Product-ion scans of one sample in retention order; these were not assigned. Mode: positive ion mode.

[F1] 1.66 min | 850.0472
x <- c(808.0080, 809.0076, 850.0491, 245.9372, 175.9898, 247.9326, 317.9442, 695.9928, 299.9253, 247.0015, 655.9768, 543.9616, 372.4515, 563.9574, 173.9894, 319.9342, 246.9209, 675.9799, 676.9873, 154.9938, 237.9830, 471.9673, 503.9821, 675.7096, 199.9645, 291.9375, 267.9236, 235.9782, 92.0326, 93.0173, 206.0513, 366.9360, 225.0162, 267.9924, 287.9941, 336.9410)
i <- c(100, 17, 17, 16, 12, 12, 11, 11, 9, 8, 8, 8, 8, 7, 7, 7, 6, 6, 6, 6, 6, 5, 5, 5, 5, 5, 5, 4, 4, 4, 4, 4, 4, 4, 4, 4)

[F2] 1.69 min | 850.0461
x <- c(808.0016, 809.0114, 655.9835, 237.9753, 543.9675, 247.9328, 212.9310, 245.9437, 320.9183, 182.9724, 451.9586, 297.9628, 563.9613, 675.9636, 319.9355, 530.0848, 693.9816, 183.9574, 228.9375, 429.9648, 471.9622, 695.9880, 676.9956, 153.0010, 201.9725, 276.9655, 75.0065, 101.9937, 359.8953, 196.9448, 285.9593, 258.9552, 342.9189, 561.9822, 185.9499, 193.0152)
i <- c(100, 14, 12, 10, 10, 9, 9, 9, 7, 7, 7, 7, 7, 7, 6, 6, 6, 6, 6, 5, 5, 5, 5, 5, 5, 5, 5, 5, 5, 4, 4, 4, 4, 4, 4, 4)

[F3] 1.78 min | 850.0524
x <- c(807.9997, 808.9976, 245.9377, 675.9835, 248.9161, 317.9335, 655.9673, 236.9650, 563.9626, 243.9417, 850.0526, 811.0096, 256.9761, 451.9464, 319.9295, 339.9382, 822.6776, 574.0179, 807.5261, 247.9385, 246.9301, 288.0157, 117.0152, 153.9854, 358.9236, 564.9447, 235.9713, 370.9766, 336.9381, 544.9581, 553.8576, 583.9784, 675.9251, 167.9357, 234.9717, 432.5047)
i <- c(100, 17, 13, 13, 12, 10, 10, 10, 9, 8, 8, 6, 6, 5, 5, 5, 5, 5, 5, 5, 4, 4, 4, 4, 4, 4, 4, 4, 4, 4, 4, 4, 4, 4, 4, 4)

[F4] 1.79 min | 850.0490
x <- c(808.0006, 809.0049, 675.9830, 245.9391, 543.9631, 850.0516, 299.9331, 319.9362, 241.9436, 263.9472, 655.9807, 451.9290, 667.8599, 635.9724, 359.9501, 361.8952, 225.0169, 320.9254, 317.9291, 233.9804, 615.9744, 161.0340, 235.9803, 561.8868, 563.9304, 266.9356, 460.9953, 614.9614, 248.9133, 547.7302, 233.9042, 201.9697, 246.9406, 373.0807, 389.4788, 431.9591)
i <- c(100, 22, 17, 14, 10, 10, 9, 7, 6, 6, 6, 6, 5, 5, 5, 5, 5, 5, 4, 4, 4, 4, 4, 4, 4, 4, 4, 4, 4, 4, 3, 3, 3, 3, 3, 3)

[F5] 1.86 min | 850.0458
x <- c(807.9992, 809.0004, 245.9360, 675.9790, 210.9201, 359.9484, 655.9672, 247.9359, 175.9917, 807.9092, 315.9437, 92.0324, 283.9148, 192.0107, 563.9628, 95.0090, 240.9519, 850.0390, 319.9357, 317.9495, 693.9883, 232.9449, 334.1585, 356.9429, 268.3289, 245.0020, 358.9359, 221.9541, 556.7094, 583.9650, 122.9921, 243.9407, 431.9509, 544.9642, 175.0047, 325.9387)
i <- c(100, 21, 16, 16, 11, 10, 10, 9, 9, 9, 8, 8, 8, 7, 7, 7, 7, 7, 7, 6, 6, 6, 6, 6, 6, 6, 6, 6, 6, 6, 6, 6, 6, 6, 5, 5)

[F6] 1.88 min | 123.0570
x <- c(80.0517, 123.0570, 96.0469, 105.0459, 78.0357)
i <- c(100, 91, 35, 8, 6)

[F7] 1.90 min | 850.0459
x <- c(808.0013, 675.9887, 245.9363, 808.9884, 850.0433, 212.9145, 185.9485, 175.9912, 431.9493, 92.0252, 256.9653, 500.3111, 297.9380, 461.9916, 809.9910, 270.9003, 154.9937, 177.9814, 135.9988, 246.9157, 807.8000, 167.9416, 299.9241, 227.9594, 319.9345, 385.8030, 695.9894, 806.1944, 813.2314, 161.9735, 244.9243, 258.9647, 200.9775, 263.9515, 452.8701, 348.9664)
i <- c(100, 19, 17, 12, 11, 8, 7, 7, 6, 6, 5, 5, 5, 5, 5, 5, 5, 5, 4, 4, 4, 4, 4, 4, 4, 4, 4, 4, 4, 4, 4, 4, 4, 4, 4, 3)

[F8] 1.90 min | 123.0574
x <- c(123.0572, 80.0519, 78.0380, 80.0771, 79.0536)
i <- c(100, 89, 20, 11, 10)

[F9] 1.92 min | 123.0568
x <- c(80.0520, 123.0570, 96.0463, 78.0371, 102.9720)
i <- c(100, 64, 14, 5, 3)

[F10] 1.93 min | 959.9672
x <- c(959.9553, 246.9160, 489.3833, 360.3721, 957.9718, 340.8474, 182.9767, 342.8974, 565.9580, 647.7043, 948.1706, 475.9186, 237.9477, 601.8268, 614.8278, 467.9268, 693.8607, 725.0914, 401.3851, 431.9055, 384.9496, 601.9440, 956.9103, 801.9027, 729.6056, 957.8747, 567.7492, 529.7665)
i <- c(100, 18, 18, 17, 16, 13, 12, 12, 12, 12, 12, 11, 10, 10, 10, 10, 10, 10, 9, 9, 8, 8, 8, 7, 7, 7, 6, 6)

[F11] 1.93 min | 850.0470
x <- c(807.9962, 809.0001, 245.9360, 675.9790, 543.9550, 563.9654, 266.9329, 317.9384, 431.9415, 339.9356, 175.9860, 655.9668, 299.9401, 321.9308, 471.9595, 319.9337, 337.9442, 297.9305, 149.9510, 264.9343, 276.9753, 411.9411, 329.9576, 359.9513, 235.9716, 246.9232, 247.9396, 216.9479, 437.2523, 232.9254, 248.9031, 250.9082, 516.9778, 583.9868, 432.9449, 348.9796)
i <- c(100, 24, 19, 16, 15, 13, 12, 11, 10, 10, 10, 10, 10, 9, 8, 7, 7, 7, 7, 7, 6, 6, 6, 6, 6, 5, 5, 5, 5, 5, 5, 5, 5, 5, 4, 4)

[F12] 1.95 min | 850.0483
x <- c(808.0021, 675.9859, 245.9350, 850.0369, 543.9678, 655.9703, 155.9839, 808.9974, 90.0163, 523.9422, 451.9507, 250.9145, 173.9994, 412.9399, 175.7944, 185.9521, 153.9879, 248.9192, 510.9749, 348.9708, 544.9600, 234.9616, 676.9857, 460.9576, 693.9824, 114.9885, 175.9917, 264.9283, 359.9436, 315.9399, 263.9544, 695.9908, 807.7926, 324.9304, 583.9435, 183.9620)
i <- c(100, 19, 17, 17, 12, 12, 12, 12, 11, 11, 8, 8, 8, 7, 7, 7, 7, 7, 7, 6, 6, 6, 6, 5, 5, 5, 5, 5, 5, 5, 5, 5, 5, 5, 5, 5)

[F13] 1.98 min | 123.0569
x <- c(123.0572, 80.0514, 96.0460, 79.0604, 78.0313)
i <- c(100, 94, 14, 9, 5)

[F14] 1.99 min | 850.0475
x <- c(808.0026, 245.9384, 675.9872, 850.0407, 543.9601, 243.9482, 175.9929, 247.9327, 809.0115, 254.9768, 337.9497, 460.9997, 246.9198, 370.9745, 264.9370, 583.9717, 250.9257, 263.9528, 655.9690, 236.9651, 203.9654, 208.9605, 319.9348, 810.0417, 266.9287, 286.9602, 603.8270, 183.9551, 461.2510, 181.9639, 234.9696, 388.9997, 339.9271, 443.0290, 391.9378, 565.9673)
i <- c(100, 18, 15, 14, 12, 10, 9, 9, 8, 8, 7, 7, 7, 6, 6, 6, 6, 6, 6, 5, 5, 5, 5, 5, 5, 5, 5, 4, 4, 4, 4, 4, 4, 4, 4, 4)

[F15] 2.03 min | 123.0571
x <- c(80.0516, 123.0576, 96.0476, 105.0492)
i <- c(100, 62, 33, 5)

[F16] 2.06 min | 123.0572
x <- c(123.0580, 80.0516, 96.0472, 107.0509, 79.0574)
i <- c(100, 32, 16, 6, 4)

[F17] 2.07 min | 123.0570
x <- c(123.0588, 80.0522, 96.0482, 86.9956, 96.0980)
i <- c(100, 97, 22, 10, 4)

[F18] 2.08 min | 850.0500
x <- c(808.0004, 809.0078, 245.9387, 675.9756, 246.9197, 359.9427, 233.9775, 543.9705, 185.9478, 431.9454, 248.9226, 807.0312, 274.2098, 451.9574, 695.9892, 102.9724, 153.9877, 266.9370, 228.9164, 655.9641, 358.9379, 463.4745, 807.8738, 381.9580, 255.9773, 265.9516, 287.9737, 366.9803, 129.9844, 227.9386, 515.2084, 592.0151, 655.4357, 99.9971, 235.9747, 292.9282)
i <- c(100, 23, 13, 12, 10, 8, 7, 7, 6, 6, 6, 6, 6, 5, 5, 5, 5, 5, 5, 4, 4, 4, 4, 4, 4, 4, 4, 4, 4, 4, 4, 4, 4, 4, 4, 4)

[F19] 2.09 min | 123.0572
x <- c(123.0579, 80.0511, 78.0374, 79.0555, 78.9851)
i <- c(100, 43, 18, 5, 5)

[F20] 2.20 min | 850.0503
x <- c(807.9970, 675.9803, 809.0062, 850.0540, 245.9302, 810.0104, 635.9753, 236.9622, 164.9646, 243.9431, 543.9512, 234.9717, 238.9550, 299.9343, 244.9472, 523.9639, 655.9724, 451.9450, 431.9415, 561.9691, 104.1097, 319.9358, 298.9370, 400.8727, 348.9798, 210.9246, 212.9278, 237.9707, 258.9730, 297.9427, 429.9443, 760.8120, 341.9024, 426.2614, 584.9703, 90.0106)
i <- c(100, 20, 19, 13, 12, 11, 11, 10, 9, 9, 9, 9, 8, 7, 7, 7, 7, 7, 6, 6, 6, 5, 5, 5, 5, 5, 5, 5, 5, 5, 4, 4, 4, 4, 4, 4)

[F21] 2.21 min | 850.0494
x <- c(808.0007, 245.9395, 675.9857, 808.9990, 319.9394, 850.0482, 266.9326, 299.9323, 381.9468, 359.9436, 563.9656, 248.9145, 185.9521, 693.9856, 810.0135, 523.9543, 543.9576, 264.9295, 338.9211, 228.9305, 246.9430, 367.4043, 583.9763, 155.0015, 180.9766, 320.9049, 318.9565, 443.9745, 243.9175, 147.9503, 149.9521, 230.9214, 235.9728, 238.9530, 359.9065, 480.0060)
i <- c(100, 32, 21, 21, 19, 19, 15, 13, 9, 9, 9, 8, 7, 7, 7, 7, 6, 6, 6, 6, 6, 5, 5, 5, 5, 5, 5, 5, 5, 5, 5, 5, 5, 5, 5, 5)

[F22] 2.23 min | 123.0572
x <- c(123.0558, 80.0517, 96.0467, 78.0349)
i <- c(100, 62, 15, 6)

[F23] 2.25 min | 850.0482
x <- c(807.9951, 808.9997, 675.9814, 245.9387, 319.9348, 543.9689, 451.9488, 311.9265, 411.9450, 248.9193, 676.9803, 330.9713, 563.9604, 850.0496, 564.9729, 166.9597, 810.0387, 275.9535, 452.9581, 263.9473, 320.9189, 134.0264, 809.8709, 208.9563, 220.9620, 254.9810, 543.8245, 155.0029, 246.9260, 251.9617, 265.9177, 298.9483, 458.8076, 602.0541, 615.9662, 233.9909)
i <- c(100, 19, 18, 13, 13, 11, 10, 9, 8, 7, 7, 7, 7, 7, 7, 6, 6, 6, 6, 6, 6, 6, 6, 5, 5, 5, 5, 5, 5, 5, 5, 5, 5, 5, 5, 5)

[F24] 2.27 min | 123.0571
x <- c(123.0577, 80.0518, 106.0045, 99.0036, 95.0633, 78.0282)
i <- c(100, 89, 7, 5, 4, 4)

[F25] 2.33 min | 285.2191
x <- c(285.2182, 184.1350, 84.0823, 123.1194, 81.0721, 212.1326, 84.9626, 166.1216, 190.9684, 103.0421, 124.0758, 139.0112, 98.0921, 215.0886, 99.0292, 118.0734, 213.1249, 82.0671, 212.1785, 100.0830, 140.1458, 95.0501, 107.0487, 183.1918, 125.0258, 148.1108, 197.0152, 135.0786, 194.1183, 124.1147, 125.0774, 127.0103, 187.0722, 268.1809, 234.0805, 268.9531)
i <- c(100, 44, 38, 36, 23, 22, 12, 11, 10, 9, 9, 9, 9, 8, 8, 8, 8, 7, 7, 7, 7, 6, 6, 6, 6, 6, 6, 5, 5, 5, 5, 5, 5, 5, 4, 4)

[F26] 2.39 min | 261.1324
x <- c(261.1324, 183.0691, 99.0844, 90.0180, 109.0645, 219.0554, 244.0959, 84.0831, 91.0558, 179.1107, 95.0889, 93.0707, 151.0753, 166.0779, 80.0551, 245.1064, 243.1286, 81.0751, 118.0385, 143.0877, 129.0867, 247.0797, 82.0741, 95.0494, 106.0258, 96.0838, 207.0517, 169.1046, 244.0595, 118.0749, 190.0358)
i <- c(100, 16, 14, 14, 12, 12, 12, 12, 11, 11, 11, 10, 10, 10, 10, 9, 9, 9, 9, 9, 8, 8, 8, 8, 8, 7, 7, 7, 6, 4, 4)

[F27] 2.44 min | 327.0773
x <- c(134.0499, 247.1210, 108.0695, 248.1221, 175.0760, 200.0697, 215.0949, 93.0593, 173.0611, 182.0614, 133.0660, 135.0499, 106.0558, 158.0723, 256.0557, 118.0569, 124.0527, 92.0599, 100.0736, 136.0528, 178.0764, 295.1950, 90.0396, 125.0315, 189.0789, 133.1001, 201.0832, 203.1114, 81.0460, 139.0511, 161.0726, 196.0770, 108.0456, 123.0094, 172.0991, 95.0514)
i <- c(100, 51, 19, 16, 16, 12, 10, 7, 7, 7, 6, 5, 5, 4, 4, 4, 4, 4, 3, 3, 3, 3, 3, 3, 3, 3, 3, 3, 3, 3, 3, 3, 3, 3, 3, 3)

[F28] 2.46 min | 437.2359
x <- c(437.2375, 147.0465, 119.0546, 84.0840, 83.0495, 303.0222, 126.1317, 311.0328, 348.1988, 125.0979, 110.0677, 175.0260, 312.9992, 292.2195, 86.0993, 165.0482, 263.1287, 346.8764, 229.0397, 86.0598, 120.0574, 149.0095, 374.1855, 155.0618, 195.1077, 435.1890, 111.0371, 153.0938, 275.1714, 355.2131, 109.1011, 167.0899, 221.1207, 337.1884, 184.9769, 187.1067)
i <- c(100, 11, 7, 6, 5, 5, 4, 4, 4, 4, 4, 3, 3, 3, 3, 3, 3, 3, 3, 3, 3, 3, 3, 3, 3, 3, 3, 3, 3, 3, 3, 3, 3, 3, 2, 2)

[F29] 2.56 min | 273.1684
x <- c(273.1669, 93.0727, 271.1594, 95.0517, 117.0784, 95.0199, 81.0720, 175.0077, 175.0806, 91.0565, 145.0685, 145.1031, 255.1266, 127.0072, 152.0784, 79.0253, 116.0021, 133.1042, 81.0448, 173.0786, 135.0790, 238.1231, 107.9532, 183.1163, 111.0474, 114.0368, 85.0651, 128.9946, 148.0756, 158.0581, 189.0627, 131.0515, 134.0627, 165.0565, 144.9943, 244.2051)
i <- c(100, 25, 23, 15, 15, 14, 13, 13, 12, 11, 11, 11, 11, 11, 11, 10, 10, 10, 10, 10, 9, 9, 9, 9, 8, 8, 7, 7, 6, 6, 6, 6, 6, 6, 5, 5)

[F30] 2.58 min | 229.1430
x <- c(229.1454, 116.9879, 105.0385, 118.9437, 79.0569, 153.0656, 172.0896, 173.0495, 99.0230, 123.1123, 191.0605, 164.0344, 148.0449, 115.9799, 105.1028, 153.1349)
i <- c(100, 26, 13, 12, 11, 10, 10, 10, 9, 9, 8, 7, 6, 5, 4, 4)

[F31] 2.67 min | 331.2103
x <- c(331.2084, 329.1950, 95.0882, 166.9499, 109.0671, 80.0510, 124.0406, 167.1159, 171.0865, 217.0724, 144.0820, 133.1031, 151.0827, 259.1633, 272.1006, 223.0931, 153.0702, 81.0725, 128.9868, 213.0815, 235.1296, 97.0683, 132.9701, 149.0595, 151.0264, 270.0554, 98.9853, 108.0948, 117.0716, 125.0557, 84.0790, 257.0680, 263.1312, 148.0901, 155.0046, 209.0855)
i <- c(100, 42, 25, 25, 18, 15, 14, 12, 12, 11, 11, 10, 10, 10, 10, 9, 9, 9, 9, 8, 8, 8, 8, 8, 8, 8, 8, 8, 8, 8, 8, 8, 8, 7, 7, 7)

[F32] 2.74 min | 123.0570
x <- c(123.0557, 80.0507, 78.0333, 96.0459, 105.0427)
i <- c(100, 47, 19, 12, 6)

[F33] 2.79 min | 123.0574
x <- c(123.0585, 80.0521, 78.0352, 96.0463, 83.0600)
i <- c(100, 61, 10, 9, 4)

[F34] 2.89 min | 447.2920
x <- c(447.2895, 123.0829, 445.2869, 219.1375, 259.1213, 106.1341, 105.0455, 407.2115, 430.3218, 79.0582, 81.0706, 110.0642, 135.0865, 146.0202, 189.0889, 277.1436, 189.1348, 243.0899, 445.2499, 111.0529, 181.0852, 101.1068, 411.2270, 94.0742, 231.0992, 185.1774, 341.1894, 95.0838, 97.0639, 179.0144, 211.1578, 229.0710, 268.2607, 109.1007, 222.1437, 397.2149)
i <- c(100, 20, 19, 17, 16, 15, 15, 14, 14, 13, 12, 11, 11, 11, 11, 11, 10, 10, 10, 10, 10, 9, 9, 9, 9, 9, 9, 8, 8, 8, 8, 8, 8, 8, 8, 8)

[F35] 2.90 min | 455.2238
x <- c(81.0699, 267.1240, 137.0669, 253.1321, 137.0988, 389.1875, 123.0791, 77.0411, 172.9551, 245.0742, 186.9977, 345.1480, 399.2934, 105.0714, 94.8548, 153.0942, 257.0732, 277.1463, 95.0849, 111.0468, 154.9928, 193.0860, 334.1530, 173.0979, 221.1885, 291.0216, 79.0595, 151.1441, 175.0263, 282.1591, 89.0584, 299.1441, 347.0833, 94.9412, 142.0824, 206.0978)
i <- c(100, 53, 39, 31, 27, 25, 24, 24, 24, 24, 23, 23, 23, 22, 21, 21, 21, 21, 21, 21, 21, 21, 21, 20, 20, 20, 19, 19, 19, 19, 19, 19, 19, 18, 18, 18)

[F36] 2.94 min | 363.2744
x <- c(171.0172, 155.0214, 137.0116, 172.0140, 172.9956, 121.0129, 93.0684, 153.0071, 175.0102, 157.0007, 93.0381, 139.0022, 75.0236, 123.0868, 363.2794, 250.1047, 98.0968, 81.0783, 193.0144, 91.0573, 118.0632, 263.0297, 126.0936, 154.0073, 161.0152, 101.0611, 159.0787, 215.0591, 137.0971, 192.0615, 131.0847, 157.1014, 193.0834, 200.9848, 223.0464, 235.0451)
i <- c(100, 34, 23, 11, 10, 9, 8, 8, 8, 8, 7, 7, 7, 7, 6, 5, 5, 5, 5, 4, 4, 4, 4, 4, 4, 4, 4, 4, 4, 4, 3, 3, 3, 3, 3, 3)

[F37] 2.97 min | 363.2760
x <- c(171.0143, 155.0194, 137.0116, 139.0239, 221.0328, 251.1487, 156.0231, 75.0273, 153.0073, 361.1542, 91.0561, 86.0969, 103.0597, 139.0411, 133.1064, 157.0025, 199.0447, 155.9879, 253.1623, 115.0578, 122.9947, 166.0731, 126.9641, 286.1840, 99.0789, 97.0693, 141.0050, 178.0342, 183.9286, 221.1269, 131.0904, 111.0874, 191.0038, 225.0469, 135.0845, 95.0534)
i <- c(100, 28, 20, 20, 16, 15, 13, 9, 9, 9, 8, 8, 8, 8, 7, 7, 7, 7, 7, 6, 6, 6, 6, 6, 6, 6, 6, 6, 6, 6, 6, 5, 5, 5, 5, 5)

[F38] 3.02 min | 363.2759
x <- c(171.0153, 155.0204, 153.0072, 156.9993, 137.0076, 173.0150, 363.2712, 163.1095, 93.0400, 244.1239, 121.0178, 76.0271, 79.0225, 92.0555, 139.0790, 118.0770, 128.9836, 123.0788, 127.0762, 197.1369, 269.1865, 132.0553, 155.1102, 189.1124, 172.9905, 249.1147, 154.0050, 138.9733, 172.0203, 189.0216, 153.0546, 237.1873, 263.9100, 75.0253, 118.9893, 138.0094)
i <- c(100, 51, 30, 19, 17, 14, 14, 8, 8, 6, 5, 5, 5, 5, 4, 4, 4, 4, 4, 4, 4, 4, 4, 4, 4, 4, 3, 3, 3, 3, 3, 3, 3, 3, 3, 3)

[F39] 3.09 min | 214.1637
x <- c(79.0233, 95.0207, 93.0407, 75.0270, 191.1467, 81.0021, 117.0765, 77.0441, 102.0390, 103.0598, 81.0201, 155.1286, 77.0076, 88.0725, 133.0653, 131.0494, 91.0582, 131.0915, 171.1315, 113.0282, 173.1339, 123.0814, 174.1325, 96.0135, 97.0327, 78.0086, 161.1015, 76.0255, 99.0643, 95.1118, 127.0931)
i <- c(100, 14, 14, 12, 11, 11, 10, 10, 10, 9, 8, 7, 7, 7, 6, 6, 6, 5, 5, 5, 5, 4, 4, 4, 4, 3, 3, 3, 3, 3, 2)

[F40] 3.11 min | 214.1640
x <- c(79.0234, 115.0573, 191.1509, 77.0061, 77.0440, 95.0184, 117.0743, 93.0360, 84.9623, 157.0655, 118.0771, 80.0230, 75.0229, 117.0547, 171.0781, 113.0295, 192.1549, 103.0607, 125.0657, 98.0328, 132.9085, 116.0547, 81.0036, 167.0463, 197.0511, 139.0826, 100.0623, 78.0008)
i <- c(100, 16, 15, 12, 11, 9, 9, 7, 7, 6, 6, 5, 5, 5, 5, 5, 5, 4, 4, 4, 4, 4, 4, 3, 3, 3, 3, 3)

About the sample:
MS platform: maXis
Run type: blank
Data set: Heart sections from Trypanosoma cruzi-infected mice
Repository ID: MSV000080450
